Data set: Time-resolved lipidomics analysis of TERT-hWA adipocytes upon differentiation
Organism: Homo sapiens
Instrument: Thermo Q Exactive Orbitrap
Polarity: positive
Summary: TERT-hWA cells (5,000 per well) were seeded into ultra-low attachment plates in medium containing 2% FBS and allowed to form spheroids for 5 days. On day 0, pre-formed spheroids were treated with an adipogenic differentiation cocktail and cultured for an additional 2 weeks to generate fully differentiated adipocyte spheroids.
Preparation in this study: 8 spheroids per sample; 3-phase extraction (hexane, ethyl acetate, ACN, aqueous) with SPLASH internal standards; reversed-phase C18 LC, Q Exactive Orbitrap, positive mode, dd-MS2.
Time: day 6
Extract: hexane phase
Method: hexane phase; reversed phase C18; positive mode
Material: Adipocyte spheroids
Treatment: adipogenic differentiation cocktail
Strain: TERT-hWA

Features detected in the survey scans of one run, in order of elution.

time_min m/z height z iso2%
32.63 867.819 2.0e5 - -
32.63 663.856 2.0e5 - -
32.63 635.378 2.0e5 - -
32.63 413.885 1.9e5 - -
32.63 277.911 1.7e5 - -
32.63 969.800 1.6e5 - -
32.63 935.806 1.6e5 - -
32.63 317.115 1.6e5 - -
32.63 445.289 1.5e5 - -
32.63 629.864 1.5e5 - -
32.63 457.278 1.5e5 - -
32.63 271.153 1.4e5 - -
32.63 345.898 1.3e5 - -
32.63 745.352 1.2e5 - -
32.63 301.162 1.2e5 - -
32.63 261.131 1.2e5 - -
32.63 762.821 1.2e5 - -
32.63 834.824 1.2e5 - -
32.63 399.309 1.2e5 - -
32.63 816.842 1.2e5 - -
32.63 1003.793 1.1e5 - -
32.63 406.953 1.1e5 - -
32.63 474.940 1.1e5 - -
32.63 748.856 1.1e5 - -
32.63 481.873 1.1e5 - -
32.63 1037.787 1.0e5 - -
32.63 429.320 9.4e4 - -
32.63 884.830 9.2e4 - -
32.63 542.928 8.9e4 - -
32.63 830.809 8.9e4 - -
32.63 610.915 8.8e4 - -
32.63 952.818 7.3e4 - -
32.63 793.846 7.1e4 - -
32.63 317.194 6.8e4 - -
32.63 1020.804 6.8e4 - -
32.63 271.189 6.6e4 - -
32.63 317.903 6.5e4 - -
32.63 334.223 6.2e4 - -
32.63 287.147 6.2e4 - -
32.63 289.141 5.0e4 - -
